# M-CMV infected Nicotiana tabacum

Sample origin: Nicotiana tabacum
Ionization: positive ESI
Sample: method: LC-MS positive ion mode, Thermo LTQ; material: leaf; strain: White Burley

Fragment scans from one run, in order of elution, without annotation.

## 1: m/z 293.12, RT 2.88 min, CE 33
Large, > 20 %	274.98 / 143.95 / 238.78 / 260.96 / 249.16 / 276.17 / 273.86 / 260.01 / 257.09 / 250.59 / 231.04
Small, ≤ 20 %	248.21 / 83.97 / 203.06

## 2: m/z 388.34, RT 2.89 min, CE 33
Large, > 20 %	371.19
Small, ≤ 20 %	327.39

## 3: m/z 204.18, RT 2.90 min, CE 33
Large, > 20 %	187.02 / 186.23
Small, ≤ 20 %	185.23 / 168.96

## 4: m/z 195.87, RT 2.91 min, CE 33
Large, > 20 %	164.04 / 163.17
Small, ≤ 20 %	177.01 / 181.69 / 177.97

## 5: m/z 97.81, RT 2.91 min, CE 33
Large, > 20 %	97.91
Small, ≤ 20 %	68.92 / 54.94 / 69.97

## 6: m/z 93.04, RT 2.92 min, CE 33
Large, > 20 %	92.88
Small, ≤ 20 %	74.87 / 60.83 / 63.96

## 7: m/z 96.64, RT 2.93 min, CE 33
Large, > 20 %	96.97 / 95.81

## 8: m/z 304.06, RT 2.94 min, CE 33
Large, > 20 %	287.06 / 286.39 / 199.07
Small, ≤ 20 %	285.39

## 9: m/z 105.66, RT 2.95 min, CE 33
Large, > 20 %	105.87
Small, ≤ 20 %	87.87 / 72.96 / 88.93 / 87.03 / 76.84 / 59.90

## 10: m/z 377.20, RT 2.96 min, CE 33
Large, > 20 %	243.19
Small, ≤ 20 %	359.24 / 244.15 / 360.20

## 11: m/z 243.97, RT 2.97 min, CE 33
Large, > 20 %	197.97
Small, ≤ 20 %	226.90

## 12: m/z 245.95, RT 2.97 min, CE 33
Large, > 20 %	199.98
Small, ≤ 20 %	199.24 / 228.95

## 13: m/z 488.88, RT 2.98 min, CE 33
Large, > 20 %	244.03 / 245.94 / 245.10 / 197.95
Small, ≤ 20 %	200.02

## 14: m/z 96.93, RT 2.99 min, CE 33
Large, > 20 %	96.88
Small, ≤ 20 %	68.91

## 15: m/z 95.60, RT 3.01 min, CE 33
Large, > 20 %	94.89 / 95.90

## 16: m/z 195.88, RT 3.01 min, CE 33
Large, > 20 %	163.94 / 177.96
Small, ≤ 20 %	163.21 / 177.12 / 150.00 / 181.78

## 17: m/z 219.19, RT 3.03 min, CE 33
Large, > 20 %	201.04 / 203.11 / 183.05 / 201.99
Small, ≤ 20 %	199.94 / 186.10 / 204.10 / 191.15 / 173.19 / 174.14 / 187.02 / 142.12 / 145.11 / 177.21

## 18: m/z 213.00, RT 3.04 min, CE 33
Large, > 20 %	195.05 / 180.87 / 196.05 / 194.03
Small, ≤ 20 %	127.93 / 177.15 / 154.08 / 179.99 / 130.00 / 169.05 / 168.06 / 185.15 / 197.18 / 152.88

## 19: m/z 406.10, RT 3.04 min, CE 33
Large, > 20 %	209.18 / 227.11 / 374.13
Small, ≤ 20 %	389.12 / 151.08 / 259.13 / 167.16 / 375.25 / 191.08

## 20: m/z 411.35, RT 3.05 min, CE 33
Large, > 20 %	355.26 / 202.93 / 393.38 / 249.19 / 327.17 / 200.98
Small, ≤ 20 %	394.44 / 231.22 / 356.28 / 250.24 / 367.46 / 366.44 / 175.12 / 354.39

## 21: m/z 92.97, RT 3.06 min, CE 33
Large, > 20 %	92.95
Small, ≤ 20 %	91.26 / 60.97 / 73.89 / 75.00

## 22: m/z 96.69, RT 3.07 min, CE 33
Large, > 20 %	96.95 / 95.77

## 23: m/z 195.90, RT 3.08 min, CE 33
Large, > 20 %	163.85
Small, ≤ 20 %	178.01 / 181.75 / 176.98

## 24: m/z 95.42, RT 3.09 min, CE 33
Large, > 20 %	94.94

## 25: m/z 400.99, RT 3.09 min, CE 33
Large, > 20 %	351.99 / 190.08 / 351.29 / 174.09
Small, ≤ 20 %	383.26 / 295.12 / 365.42 / 251.18 / 239.18

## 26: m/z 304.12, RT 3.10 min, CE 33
Large, > 20 %	287.02 / 286.27 / 199.06

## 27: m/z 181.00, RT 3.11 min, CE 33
Large, > 20 %	133.94 / 133.01 / 162.99 / 134.94
Small, ≤ 20 %	149.06 / 161.98 / 164.07 / 131.97

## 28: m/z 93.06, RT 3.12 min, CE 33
Large, > 20 %	93.12
Small, ≤ 20 %	60.78 / 74.80 / 91.01

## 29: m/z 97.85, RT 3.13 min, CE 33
Large, > 20 %	97.91
Small, ≤ 20 %	68.93 / 54.92

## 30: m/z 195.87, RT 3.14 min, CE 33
Large, > 20 %	163.86
Small, ≤ 20 %	163.13 / 181.74 / 177.97 / 177.03 / 149.02

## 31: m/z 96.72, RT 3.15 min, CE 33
Large, > 20 %	96.95
Small, ≤ 20 %	69.08

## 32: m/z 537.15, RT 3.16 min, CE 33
Large, > 20 %	519.16 / 375.12 / 343.24 / 357.18
Small, ≤ 20 %	505.36

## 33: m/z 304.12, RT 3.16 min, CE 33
Large, > 20 %	286.88 / 286.25
Small, ≤ 20 %	199.09

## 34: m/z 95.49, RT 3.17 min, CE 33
Large, > 20 %	95.89 / 94.93

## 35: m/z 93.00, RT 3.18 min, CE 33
Large, > 20 %	93.11
Small, ≤ 20 %	61.03

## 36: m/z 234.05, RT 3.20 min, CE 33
Large, > 20 %	217.09

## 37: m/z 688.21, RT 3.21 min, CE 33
Large, > 20 %	526.28 / 494.34
Small, ≤ 20 %	656.34

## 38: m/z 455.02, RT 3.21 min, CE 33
Large, > 20 %	239.13

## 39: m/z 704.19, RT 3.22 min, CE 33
Large, > 20 %	686.17 / 524.35
Small, ≤ 20 %	542.22 / 654.33

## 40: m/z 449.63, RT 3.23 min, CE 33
Large, > 20 %	431.36 / 295.20 / 283.07 / 420.45 / 432.10 / 413.07 / 404.41 / 430.33 / 433.18 / 417.98 / 402.48 / 384.16 / 275.51 / 233.08

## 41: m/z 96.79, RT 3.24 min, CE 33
Large, > 20 %	96.88
Small, ≤ 20 %	68.92

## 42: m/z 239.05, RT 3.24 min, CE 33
Large, > 20 %	221.03 / 220.29
Small, ≤ 20 %	207.12 / 197.22 / 205.95 / 132.85 / 222.01 / 195.07 / 193.14 / 179.13 / 192.13 / 163.10 / 165.27 / 194.09

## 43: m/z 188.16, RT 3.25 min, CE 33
Large, > 20 %	170.04

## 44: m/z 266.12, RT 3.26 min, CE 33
Large, > 20 %	231.06

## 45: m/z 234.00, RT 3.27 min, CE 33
Large, > 20 %	217.18

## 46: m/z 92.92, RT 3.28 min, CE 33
Large, > 20 %	92.95 / 91.92

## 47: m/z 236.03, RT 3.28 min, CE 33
Large, > 20 %	158.89
Small, ≤ 20 %	218.63

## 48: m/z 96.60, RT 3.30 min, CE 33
Large, > 20 %	96.89 / 95.80

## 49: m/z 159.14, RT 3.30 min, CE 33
Large, > 20 %	98.79 / 116.89 / 56.93
Small, ≤ 20 %	158.98 / 141.00 / 102.80 / 60.92 / 101.98 / 90.70 / 140.19

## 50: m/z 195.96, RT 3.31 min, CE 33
Large, > 20 %	163.79
Small, ≤ 20 %	181.86 / 178.00 / 177.03

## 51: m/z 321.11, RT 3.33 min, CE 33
Large, > 20 %	182.02 / 302.86

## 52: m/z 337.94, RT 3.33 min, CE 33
Large, > 20 %	321.19 / 320.44 / 319.22 / 304.96
Small, ≤ 20 %	292.30 / 305.91 / 293.33 / 311.29 / 302.18 / 301.47 / 323.03 / 294.26 / 206.10 / 310.06

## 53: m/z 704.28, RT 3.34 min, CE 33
Large, > 20 %	686.27 / 524.36
Small, ≤ 20 %	542.30 / 654.36

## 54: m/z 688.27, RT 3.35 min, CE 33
Large, > 20 %	494.18 / 526.27 / 656.40 / 525.42
Small, ≤ 20 %	655.56 / 524.24

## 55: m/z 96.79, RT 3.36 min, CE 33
Large, > 20 %	95.80 / 96.85

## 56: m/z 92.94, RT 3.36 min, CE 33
Large, > 20 %	92.88
Small, ≤ 20 %	75.98

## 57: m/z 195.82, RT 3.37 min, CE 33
Large, > 20 %	163.81
Small, ≤ 20 %	163.07 / 178.09 / 181.62 / 177.15

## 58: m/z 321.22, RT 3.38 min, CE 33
Large, > 20 %	182.05
Small, ≤ 20 %	302.89

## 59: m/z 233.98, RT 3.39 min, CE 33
Large, > 20 %	217.06

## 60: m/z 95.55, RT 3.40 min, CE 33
Large, > 20 %	95.91 / 94.88
